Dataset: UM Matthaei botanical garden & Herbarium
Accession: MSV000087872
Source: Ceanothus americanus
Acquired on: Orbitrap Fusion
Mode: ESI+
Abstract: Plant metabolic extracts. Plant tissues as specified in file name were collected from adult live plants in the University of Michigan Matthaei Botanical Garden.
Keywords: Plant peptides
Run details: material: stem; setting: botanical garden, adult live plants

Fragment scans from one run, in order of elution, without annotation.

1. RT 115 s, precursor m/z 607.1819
315.085  13
345.097  6
387.107  13
388.262  6
419.133  14
445.128  12
575.152  8
607.183  100

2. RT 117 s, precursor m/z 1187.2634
123.044  22
127.039  55
135.044  18
139.039  68
151.039  33
155.033  15
163.039  30
179.033  45
245.044  65
247.060  54
257.043  12
263.054  54
271.059  19
275.054  57
287.054  100
289.070  44
291.086  21
299.055  26
301.070  17
305.065  44
317.066  18
405.061  16
407.075  37
409.090  35
413.087  10
423.069  39
425.086  46
427.100  22
435.070  11
437.085  11
441.081  23
443.098  15
449.085  19
465.081  13
593.126  12
595.141  16

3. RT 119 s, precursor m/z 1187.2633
123.044  23
127.039  59
135.044  22
139.039  71
151.039  35
155.033  17
163.039  32
179.034  42
245.044  87
247.059  47
259.060  15
263.054  57
271.060  23
275.055  60
277.070  10
287.054  100
289.070  44
291.086  29
299.054  21
301.069  19
305.065  47
317.066  21
397.090  10
407.076  47
409.091  38
423.070  37
425.085  50
427.102  19
437.085  14
441.081  23
443.097  14
449.084  15
465.079  9
467.096  13
593.127  14
595.143  12

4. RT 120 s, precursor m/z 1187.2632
123.044  20
127.039  62
135.044  16
139.039  61
151.039  33
155.034  11
163.038  26
179.034  45
245.044  70
247.060  43
259.059  17
263.055  49
271.059  27
275.055  52
277.072  9
287.054  100
289.071  43
291.086  16
299.054  16
301.069  16
305.065  41
317.066  17
397.092  10
405.061  9
407.075  39
409.092  29
423.071  35
425.085  47
427.102  19
435.071  12
441.082  23
443.096  14
465.079  12
467.096  10
593.129  12
746.316  9

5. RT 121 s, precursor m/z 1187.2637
123.044  19
127.039  65
139.039  62
151.039  32
155.034  12
163.038  29
179.034  38
245.044  83
247.059  55
259.060  10
263.054  46
271.059  20
275.055  51
277.070  11
287.054  100
289.070  47
291.086  20
299.054  21
301.069  14
305.065  46
317.065  21
397.091  10
407.076  37
409.090  36
423.070  42
425.085  40
427.102  22
435.070  10
437.084  14
441.080  19
443.097  16
449.086  15
453.083  12
467.096  10
593.127  11
595.147  14

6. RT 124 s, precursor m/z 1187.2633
123.044  15
127.039  44
135.044  16
139.039  57
151.038  29
155.033  10
163.039  24
179.034  39
245.044  71
247.060  44
259.058  12
263.054  48
271.060  21
275.054  53
287.054  100
289.070  42
291.085  18
299.054  13
301.069  16
305.064  43
317.066  11
405.061  10
407.077  33
409.092  31
413.089  11
423.070  43
425.087  32
427.101  16
437.085  14
441.081  17
443.098  11
449.086  12
453.080  10
593.127  14
595.139  9
746.063  11

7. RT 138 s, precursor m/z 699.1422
219.017  15
237.028  12
369.049  90
387.059  100
699.143  7

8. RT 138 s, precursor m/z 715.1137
234.990  24
340.023  6
341.026  7
367.010  100
385.021  40

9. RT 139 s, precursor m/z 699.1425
219.017  14
237.028  12
369.049  88
387.059  100
699.142  7

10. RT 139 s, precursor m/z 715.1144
234.989  23
340.024  5
341.027  5
367.010  100
385.021  43

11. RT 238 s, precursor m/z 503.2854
86.097  16
220.096  5
249.123  32
333.179  5
362.206  22
390.201  100
503.286  13

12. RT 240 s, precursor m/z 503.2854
86.097  15
220.096  6
249.123  32
362.207  24
390.202  100
503.288  10
